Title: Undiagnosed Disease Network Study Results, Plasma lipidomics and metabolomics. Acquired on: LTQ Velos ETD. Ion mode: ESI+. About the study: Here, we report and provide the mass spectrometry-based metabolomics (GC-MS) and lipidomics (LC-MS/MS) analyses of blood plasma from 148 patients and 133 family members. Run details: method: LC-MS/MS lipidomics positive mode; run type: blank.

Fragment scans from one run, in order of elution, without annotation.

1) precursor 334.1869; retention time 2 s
peaks = {317.1793: 100, 316.2343: 47, 171.1132: 28, 97.1229: 26, 113.0340: 22, 149.1453: 20, 169.1772: 19, 99.1365: 16, 115.0643: 15, 215.1594: 15, 109.1162: 14, 167.1330: 14, 123.1359: 12, 299.2480: 11, 289.2438: 10, 141.1310: 9, 157.1887: 9, 243.2417: 9, 257.2518: 8, 274.2179: 7, 131.0396: 7, 271.1413: 7, 204.2294: 7, 238.8637: 6, 155.1981: 5, 306.2215: 5, 153.1056: 5, 225.2302: 5}

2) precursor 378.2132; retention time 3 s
peaks = {361.1436: 100, 157.0598: 52, 360.1918: 50, 99.0477: 41, 115.0725: 33, 97.0715: 32, 101.0691: 25, 141.0479: 22, 111.1082: 20, 343.2962: 17, 113.0526: 17, 248.0363: 16, 123.1304: 14, 359.1252: 13, 315.2152: 11, 95.0537: 10, 318.2682: 9, 158.9402: 9, 131.0356: 8, 155.0315: 8, 125.0188: 7, 139.1075: 7, 153.0993: 7, 301.1401: 6, 231.0603: 6, 295.2413: 6, 171.1532: 6, 181.1826: 5}

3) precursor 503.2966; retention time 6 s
peaks = {485.3113: 100, 486.4072: 84, 443.2651: 28, 405.1103: 24, 468.3345: 22, 371.2902: 19, 445.3523: 19, 373.2911: 16, 327.2125: 15, 467.4122: 14, 383.2894: 13, 439.4362: 13, 415.3474: 12, 280.2657: 11, 459.3445: 11, 399.2458: 11, 285.0719: 10, 243.2191: 10, 286.2477: 9, 313.3391: 9, 283.2111: 9, 329.1203: 8, 253.1827: 8, 441.4135: 8, 389.0942: 8, 195.1368: 8, 225.1263: 8, 457.3749: 7}

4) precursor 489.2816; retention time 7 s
peaks = {472.3097: 100, 471.1544: 96, 480.8645: 56, 429.2448: 30, 401.1789: 25, 431.3108: 17, 454.3185: 17, 445.2140: 15, 359.1996: 13, 453.3989: 11, 369.2203: 11, 412.4579: 11, 444.3030: 10, 391.0807: 9, 443.2439: 9, 238.7793: 8, 425.2813: 8, 343.3104: 8, 269.1668: 7, 297.2224: 7, 299.1559: 7, 477.6907: 7, 389.2204: 7, 283.2309: 7, 274.9890: 6, 329.2659: 6, 447.3015: 6, 415.2711: 6}

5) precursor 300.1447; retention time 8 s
peaks = {283.1334: 100, 300.1476: 41, 282.1507: 37, 254.2088: 10, 255.1605: 6, 264.2314: 5, 265.2550: 4, 240.1825: 4, 199.1011: 4, 283.7358: 3, 200.0975: 3, 224.9850: 3, 241.8861: 3, 212.0981: 3, 214.1896: 3, 195.2391: 2, 236.2616: 2, 155.0768: 2, 237.2663: 2}

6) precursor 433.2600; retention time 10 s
peaks = {416.2813: 100, 415.3167: 64, 398.1905: 16, 373.2436: 14, 345.1807: 11, 389.3062: 11, 414.5070: 10, 387.2756: 9, 397.2405: 8, 335.1557: 7, 391.2742: 7, 382.3769: 7, 123.0510: 7, 303.2031: 7, 321.0272: 7, 313.2389: 6, 375.3330: 6, 275.2593: 5, 269.2549: 5, 370.3552: 5, 289.2514: 5, 249.0948: 5, 328.3368: 5, 333.2878: 4, 97.1242: 4, 329.2955: 4, 372.3540: 4, 343.2950: 4}

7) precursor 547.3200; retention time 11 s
peaks = {529.4129: 100, 530.3149: 96, 417.2599: 54, 528.6672: 51, 512.3794: 39, 449.1121: 27, 487.3643: 27, 489.3221: 18, 459.4090: 16, 470.5572: 16, 443.3456: 15, 405.2292: 15, 501.2852: 14, 538.4764: 13, 473.2550: 12, 485.4419: 11, 471.4727: 11, 245.1935: 11, 503.3584: 11, 329.2498: 10, 385.3914: 10, 229.2719: 10, 343.3677: 10, 511.3778: 9, 445.3036: 9, 301.2286: 9, 431.3984: 8, 291.3654: 8}

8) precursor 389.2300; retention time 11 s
peaks = {372.2677: 100, 371.2469: 61, 329.1750: 13, 354.3182: 12, 353.2953: 11, 344.2184: 9, 343.1219: 7, 331.2329: 6, 301.2041: 5, 361.3187: 5, 279.1968: 5, 169.1132: 5, 258.2000: 5, 325.3004: 5, 312.2984: 5, 317.1418: 4, 347.3129: 4, 285.2273: 4, 123.0759: 4, 109.1096: 4, 167.1648: 4, 307.1975: 3, 165.1637: 3, 170.1495: 3, 193.0362: 3, 293.2402: 3, 277.1980: 3, 231.2314: 3}

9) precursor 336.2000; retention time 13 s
peaks = {318.2101: 100, 319.1718: 51, 300.8662: 28, 276.1720: 24, 99.0913: 14, 273.1710: 13, 115.1342: 12, 278.2974: 12, 97.1002: 11, 155.0851: 9, 123.1234: 9, 291.1677: 8, 261.9744: 8, 131.0576: 7, 290.3001: 7, 294.1588: 7, 111.1288: 6, 292.1829: 6, 206.1578: 6, 258.2208: 5, 113.1348: 5, 157.1432: 5, 327.2964: 5, 222.2211: 5, 204.0349: 5, 308.2570: 5, 234.0397: 5, 141.1689: 5}

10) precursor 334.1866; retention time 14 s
peaks = {317.1531: 100, 316.1569: 41, 169.1413: 31, 171.1084: 26, 113.0634: 21, 99.0489: 19, 157.0095: 18, 101.0114: 16, 299.2066: 16, 187.1374: 16, 149.0932: 13, 111.0737: 13, 139.0560: 11, 215.0994: 10, 204.2567: 9, 167.0691: 8, 141.1595: 7, 123.1330: 7, 131.1303: 6, 229.1354: 6, 289.2462: 6, 298.3350: 5, 243.2175: 5, 275.1033: 5, 125.1408: 5, 274.2097: 5, 271.1280: 5, 195.2298: 4}

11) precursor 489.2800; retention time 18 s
peaks = {472.2885: 100, 471.2417: 96, 480.8140: 65, 429.1221: 28, 431.3502: 22, 454.3374: 22, 445.2496: 18, 359.2708: 16, 443.2756: 15, 283.1684: 14, 401.3061: 14, 343.1747: 9, 478.0885: 9, 412.3939: 9, 369.2800: 8, 385.3359: 8, 391.1863: 7, 271.0982: 7, 168.9541: 7, 255.0077: 6, 327.2458: 6, 389.2260: 6, 375.2880: 6, 183.1667: 5, 415.3207: 5, 457.4321: 5, 427.3085: 5, 333.2615: 5}

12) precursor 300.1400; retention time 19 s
peaks = {283.1534: 100, 282.1774: 27, 255.2171: 8, 254.1762: 7, 264.1355: 5, 265.2274: 5, 225.1181: 4, 237.2414: 3, 223.1355: 3, 212.1575: 3, 199.1197: 2, 226.0541: 2}

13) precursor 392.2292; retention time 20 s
peaks = {375.1681: 100, 374.3314: 50, 357.0757: 46, 157.0188: 38, 99.0629: 32, 113.0457: 26, 97.0804: 23, 115.0885: 19, 329.2152: 18, 149.1371: 17, 127.1214: 14, 341.2840: 14, 141.0852: 13, 101.1397: 12, 167.1763: 10, 150.1339: 10, 171.0325: 9, 111.1192: 9, 125.1519: 9, 109.1380: 9, 373.3073: 8, 123.1570: 8, 278.9400: 8, 280.1773: 8, 332.2542: 8, 155.1805: 7, 262.2360: 7, 131.1505: 7}

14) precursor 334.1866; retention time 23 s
peaks = {317.2611: 100, 316.1833: 28, 97.0664: 23, 171.1651: 22, 169.0234: 22, 113.0735: 21, 157.0895: 18, 115.1271: 18, 101.1211: 17, 109.0833: 17, 99.1100: 17, 167.0629: 17, 299.3215: 14, 204.1269: 11, 141.0836: 11, 111.1143: 10, 149.1155: 10, 123.0594: 10, 289.1908: 10, 257.0283: 10, 187.1485: 9, 131.0503: 7, 215.1838: 7, 271.2170: 6, 153.1086: 5, 242.9991: 5, 95.1103: 4, 155.1769: 4}

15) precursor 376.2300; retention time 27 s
peaks = {359.1727: 100, 157.0677: 50, 341.1692: 44, 99.0292: 36, 358.3835: 20, 97.0816: 13, 299.1440: 12, 113.0072: 10, 331.1476: 8, 169.1632: 7, 123.0104: 6, 115.0622: 6, 339.9772: 6, 246.2335: 6, 111.0651: 6, 316.1830: 6, 171.1155: 6, 141.0893: 6, 313.3274: 5, 101.1328: 5, 271.1721: 5, 181.1243: 4, 215.1650: 4, 125.1034: 4, 155.1269: 4, 139.0934: 4, 95.1329: 3, 153.1557: 3}

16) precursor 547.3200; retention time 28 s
peaks = {529.3989: 100, 530.3089: 76, 417.3376: 50, 512.3195: 46, 528.6328: 40, 427.1681: 31, 489.3080: 28, 487.1252: 24, 449.1082: 21, 459.3232: 21, 470.3581: 18, 503.3310: 18, 471.3999: 16, 501.3633: 15, 443.2849: 15, 359.1361: 14, 122.9136: 14, 361.3342: 14, 229.1242: 14, 485.4948: 13, 357.2768: 13, 313.0477: 12, 538.7158: 12, 329.0712: 11, 245.1655: 10, 511.2939: 10, 403.2769: 10, 309.1063: 10}

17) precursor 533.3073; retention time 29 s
peaks = {515.1711: 100, 524.7745: 69, 516.3547: 69, 403.2520: 37, 473.2814: 31, 498.2543: 28, 475.3004: 22, 489.2748: 22, 457.2882: 20, 413.3218: 18, 435.1532: 17, 497.5296: 15, 445.3582: 14, 456.1576: 14, 345.1903: 13, 343.2548: 13, 471.3257: 12, 385.3552: 11, 433.3417: 11, 521.6597: 11, 363.2690: 10, 419.1840: 10, 329.2762: 10, 341.1854: 9, 459.2006: 9, 373.3026: 9, 470.2166: 8, 362.4029: 8}

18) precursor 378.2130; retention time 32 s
peaks = {361.1710: 100, 360.1129: 96, 99.0237: 67, 157.0428: 65, 115.0368: 46, 343.0018: 40, 123.0516: 33, 113.0245: 33, 248.1585: 31, 141.0478: 26, 101.0606: 26, 95.0952: 18, 231.1713: 13, 111.1043: 12, 137.0851: 12, 85.1061: 11, 109.1370: 11, 159.0803: 10, 315.1885: 10, 326.9851: 9, 139.1086: 9, 155.1020: 9, 256.9319: 8, 171.0347: 8, 333.2089: 8, 318.0933: 8, 203.2541: 8, 255.1905: 7}

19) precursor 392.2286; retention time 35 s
peaks = {375.1318: 100, 374.1917: 44, 357.1772: 38, 156.9819: 27, 99.0507: 24, 113.0436: 24, 329.0909: 18, 149.0730: 16, 123.1299: 15, 115.0807: 13, 125.0766: 13, 111.0416: 12, 373.3287: 11, 280.2087: 11, 262.2384: 11, 95.0793: 10, 109.1289: 10, 127.0381: 10, 169.0929: 10, 341.1024: 9, 332.2108: 8, 153.1132: 7, 141.1106: 7, 101.0484: 7, 171.1938: 7, 139.1141: 7, 227.1934: 5, 287.0756: 5}

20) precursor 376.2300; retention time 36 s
peaks = {359.1893: 100, 157.0624: 49, 341.2700: 45, 99.0382: 36, 358.1370: 21, 97.0538: 12, 169.0913: 10, 299.1234: 10, 113.0417: 9, 331.2624: 9, 115.1507: 8, 313.0716: 8, 111.1363: 7, 246.2598: 6, 316.2547: 6, 123.0337: 6, 101.1330: 5, 141.1151: 5, 340.6546: 5, 153.0507: 5, 171.1027: 5, 167.0970: 5, 109.1131: 4, 227.0592: 4, 229.1781: 4, 185.1443: 4, 183.1816: 4, 285.1503: 4}

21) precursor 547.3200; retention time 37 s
peaks = {529.3944: 100, 530.3168: 64, 417.3200: 45, 528.5517: 42, 512.3609: 35, 459.3553: 31, 489.3764: 24, 449.1487: 21, 487.3206: 20, 503.2802: 17, 471.3335: 16, 488.4907: 15, 501.3570: 15, 511.2682: 13, 359.1956: 12, 229.1472: 11, 415.3262: 11, 303.2007: 10, 443.3149: 10, 285.1294: 10, 473.2430: 10, 470.3332: 10, 536.4585: 10, 255.1861: 10, 515.3567: 9, 399.2705: 9, 483.4574: 9, 275.0503: 8}

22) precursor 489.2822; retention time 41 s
peaks = {471.2438: 100, 472.2582: 94, 480.7606: 73, 454.2381: 27, 359.2300: 23, 429.3133: 19, 431.2364: 17, 369.2547: 17, 391.1375: 16, 401.2186: 16, 345.1651: 13, 470.5644: 13, 443.2842: 12, 255.1826: 12, 445.3436: 12, 269.1841: 12, 123.0620: 10, 169.1397: 10, 385.2293: 10, 371.0917: 10, 415.2788: 10, 285.1140: 9, 398.9803: 9, 444.2442: 9, 343.1754: 9, 283.1589: 9, 299.1964: 8, 329.1895: 8}

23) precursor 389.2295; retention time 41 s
peaks = {371.2177: 100, 121.1009: 95, 386.0095: 71, 301.8372: 71, 288.9862: 70, 300.9664: 66}

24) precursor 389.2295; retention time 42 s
peaks = {372.2884: 100, 371.2610: 82, 353.2701: 20, 329.2700: 16, 354.4002: 12, 343.4016: 11, 345.2026: 11, 344.2580: 9, 326.2222: 8, 203.1095: 7, 327.2137: 6, 312.3300: 6, 291.1208: 6, 361.3018: 6, 289.2982: 5, 269.1888: 5, 347.1604: 5, 221.1495: 5, 251.1070: 5, 331.3187: 5, 211.0466: 5, 279.2444: 5, 205.0552: 4, 167.0267: 4, 169.1247: 4, 127.0487: 4, 311.3008: 4, 275.1922: 4}

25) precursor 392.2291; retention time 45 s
peaks = {375.1687: 100, 374.2239: 40, 357.2572: 35, 99.0345: 34, 156.9919: 30, 113.0476: 24, 329.1844: 15, 262.2166: 15, 373.2693: 14, 149.0037: 14, 115.1017: 14, 111.0985: 12, 332.2682: 11, 123.1301: 10, 171.0069: 10, 167.0905: 10, 347.2581: 8, 356.2892: 8, 169.1301: 7, 280.2686: 7, 127.1230: 7, 315.1746: 7, 141.0573: 7, 139.0895: 7, 153.0291: 6, 155.0955: 6, 101.1175: 6, 348.2130: 5}

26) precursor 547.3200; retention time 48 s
peaks = {529.3391: 100, 530.2817: 65, 417.2793: 45, 547.3135: 44, 512.3315: 36, 449.0315: 32, 528.4752: 27, 487.0954: 21, 459.2561: 20, 427.2825: 16, 489.3593: 14, 471.2756: 13, 501.3031: 13, 511.4061: 12, 443.2830: 12, 357.1879: 12, 484.4746: 11, 538.8808: 11, 470.3889: 11, 252.8608: 11, 485.5675: 10, 329.1612: 10, 416.5047: 10, 285.1068: 9, 302.2172: 9, 359.1227: 9, 445.2864: 9, 374.2290: 9}

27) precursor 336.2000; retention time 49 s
peaks = {318.2372: 100, 319.2569: 59, 301.2452: 19, 123.0971: 17, 276.1517: 15, 291.2800: 15, 300.2904: 14, 222.1755: 14, 113.0330: 13, 278.2997: 12, 189.1510: 12, 290.2015: 11, 206.1252: 10, 115.0912: 10, 99.1308: 9, 248.2139: 8, 141.0831: 8, 292.2401: 7, 137.1326: 7, 221.0858: 7, 272.1220: 6, 173.1555: 6, 272.9363: 6, 131.1334: 6, 293.1888: 5, 164.0382: 5, 269.2001: 5, 219.0663: 5}

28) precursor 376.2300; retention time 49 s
peaks = {359.0181: 100, 157.0280: 48, 341.1800: 34, 99.0286: 33, 313.2222: 9, 97.0495: 8, 123.1013: 8, 113.0160: 8, 316.1386: 7, 141.1146: 7, 299.1054: 6, 169.0894: 6, 331.1798: 6, 101.0343: 5, 246.1116: 5, 111.1247: 5, 115.0879: 5, 125.0986: 4, 301.0807: 4, 340.2674: 4, 155.1266: 4, 109.0964: 4, 127.0849: 3, 325.2518: 3, 357.2946: 3, 95.0431: 3, 121.1044: 3, 215.0549: 3}

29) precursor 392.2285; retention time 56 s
peaks = {375.2648: 100, 374.3800: 52, 357.1593: 51, 99.0979: 27, 112.9896: 24, 157.1255: 23, 329.0766: 17, 97.0649: 16, 148.9838: 12, 127.0528: 11, 332.3393: 11, 109.0941: 10, 280.2490: 10, 111.0868: 10, 101.1388: 10, 115.0476: 9, 141.1299: 9, 125.1125: 8, 341.1998: 7, 171.0844: 7, 262.1543: 7, 169.0271: 7, 346.1557: 7, 185.0369: 6, 167.0893: 6, 123.1283: 5, 227.1921: 5, 187.1394: 5}

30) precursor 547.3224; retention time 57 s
peaks = {529.2222: 100, 530.2991: 69, 417.3128: 41, 512.4080: 35, 487.1811: 27, 449.1598: 23, 489.3976: 20, 427.1881: 20, 459.3330: 19, 511.4467: 18, 503.2417: 16, 362.2415: 13, 357.2531: 12, 443.3337: 12, 341.2770: 11, 501.3257: 11, 447.2967: 10, 373.2155: 9, 303.3160: 9, 515.4086: 9, 285.1469: 8, 359.2454: 8, 485.3603: 8, 405.2364: 7, 472.3160: 7, 471.3390: 7, 245.1670: 7, 445.4179: 7}
